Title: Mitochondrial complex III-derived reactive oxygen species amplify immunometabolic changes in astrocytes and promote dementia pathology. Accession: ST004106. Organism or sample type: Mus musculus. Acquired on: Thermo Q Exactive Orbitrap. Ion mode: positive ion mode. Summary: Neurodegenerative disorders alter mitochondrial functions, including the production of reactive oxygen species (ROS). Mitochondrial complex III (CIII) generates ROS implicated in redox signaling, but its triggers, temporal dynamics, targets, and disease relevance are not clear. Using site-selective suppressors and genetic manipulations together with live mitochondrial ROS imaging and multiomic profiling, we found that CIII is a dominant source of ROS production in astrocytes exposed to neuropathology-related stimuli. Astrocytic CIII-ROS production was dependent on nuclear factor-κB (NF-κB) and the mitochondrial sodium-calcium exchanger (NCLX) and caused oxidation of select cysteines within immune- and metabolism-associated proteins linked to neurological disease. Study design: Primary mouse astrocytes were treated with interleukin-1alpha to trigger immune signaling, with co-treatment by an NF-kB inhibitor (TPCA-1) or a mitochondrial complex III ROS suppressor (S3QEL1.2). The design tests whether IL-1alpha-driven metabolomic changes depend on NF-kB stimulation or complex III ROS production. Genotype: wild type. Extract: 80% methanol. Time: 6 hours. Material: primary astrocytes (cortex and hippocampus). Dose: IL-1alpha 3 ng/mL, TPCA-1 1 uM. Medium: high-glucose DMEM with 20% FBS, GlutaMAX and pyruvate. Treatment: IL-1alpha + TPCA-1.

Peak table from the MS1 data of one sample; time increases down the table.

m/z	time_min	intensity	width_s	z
218.943	12.78	7.3e4	44	-
262.139	12.78	6.4e4	15	-
656.764	12.78	5.1e4	40	-
828.255	12.78	3.8e4	9	-
292.126	12.78	3.2e4	9	-
99.074	12.78	3.0e4	50	-
508.170	12.78	3.0e4	9	-
261.036	12.80	3.6e5	20	1
993.505	12.80	1.7e5	36	-
993.705	12.80	1.5e5	31	-
993.906	12.80	1.2e5	21	-
444.864	12.80	3.2e4	22	-
284.011	12.80	3.2e4	26	-
560.949	12.80	3.1e4	16	-
540.833	12.82	1.5e5	46	-
290.145	12.82	6.7e4	14	-
557.859	12.82	4.8e4	24	-
161.992	12.82	4.0e4	42	-
397.144	12.82	3.4e4	15	-
164.008	12.82	3.3e4	25	-
367.134	12.84	1.5e5	16	1
578.774	12.84	1.0e5	43	-
539.836	12.84	4.2e4	33	-
308.109	12.84	3.4e4	30	-
828.087	12.84	3.3e4	25	-
994.106	12.86	7.4e4	49	-
237.015	12.86	6.6e4	15	-
436.865	12.88	2.4e5	24	1
993.305	12.88	1.3e5	21	-
265.055	12.88	9.9e4	19	-
437.133	12.88	7.1e4	19	-
219.005	12.88	6.9e4	14	-
498.808	12.88	6.1e4	28	-
290.063	12.88	4.3e4	14	-
305.097	12.88	2.9e4	10	-
460.823	12.90	2.8e5	21	-
240.924	12.90	1.9e5	22	-
338.901	12.90	7.6e4	22	-
554.816	12.90	5.4e4	46	-
536.820	12.90	5.2e4	24	-
